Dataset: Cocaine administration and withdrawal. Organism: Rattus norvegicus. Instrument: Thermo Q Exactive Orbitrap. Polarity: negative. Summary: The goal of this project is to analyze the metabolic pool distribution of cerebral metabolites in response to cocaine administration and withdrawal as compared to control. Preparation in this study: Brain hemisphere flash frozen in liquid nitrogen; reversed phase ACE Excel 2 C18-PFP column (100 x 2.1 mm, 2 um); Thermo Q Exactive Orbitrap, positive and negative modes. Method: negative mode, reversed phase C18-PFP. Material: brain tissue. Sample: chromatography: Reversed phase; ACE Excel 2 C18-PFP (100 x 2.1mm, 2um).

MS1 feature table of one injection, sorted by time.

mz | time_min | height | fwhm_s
380.1 | 0.54 | 1.7e4 | 2
339.1 | 0.54 | 1.0e4 | 2
291.0 | 0.54 | 6.1e3 | 3
340.0 | 0.55 | 1.2e4 | 2
205.1 | 0.56 | 2.1e4 | 2
298.0 | 0.56 | 1.7e4 | 2
304.1 | 0.56 | 1.5e4 | 2
191.0 | 0.56 | 1.1e4 | 2
167.0 | 0.56 | 1.0e4 | 2
419.0 | 0.56 | 8.0e3 | 2
127.0 | 0.56 | 7.2e3 | 3
185.0 | 0.56 | 2.3e4 | 2
579.0 | 0.56 | 2.2e4 | 4
236.1 | 0.58 | 7.8e3 | 2
528.7 | 0.59 | 3.1e4 | 2
231.0 | 0.59 | 1.9e4 | 2
602.9 | 0.59 | 7.3e3 | 3
87.0 | 0.59 | 3.6e4 | 3
177.0 | 0.59 | 3.6e4 | 2
560.0 | 0.59 | 3.1e4 | 2
129.0 | 0.59 | 3.0e4 | 3
89.1 | 0.59 | 2.3e4 | 3
387.0 | 0.59 | 2.2e4 | 2
569.6 | 0.59 | 1.8e4 | 2
601.0 | 0.59 | 1.7e4 | 2
153.0 | 0.59 | 1.6e4 | 2
103.0 | 0.59 | 1.5e4 | 2
317.0 | 0.59 | 1.2e4 | 4
538.6 | 0.59 | 1.2e4 | 2
139.0 | 0.59 | 9.8e3 | 2
690.6 | 0.59 | 7.7e3 | 2
422.2 | 0.59 | 7.5e3 | 2
589.9 | 0.59 | 7.4e3 | 1
531.7 | 0.60 | 4.7e4 | 1
131.1 | 0.60 | 4.0e4 | 2
161.1 | 0.60 | 3.5e4 | 2
199.0 | 0.60 | 1.7e4 | 2
229.1 | 0.60 | 1.7e4 | 2
130.1 | 0.60 | 1.7e4 | 2
326.9 | 0.60 | 1.4e4 | 2
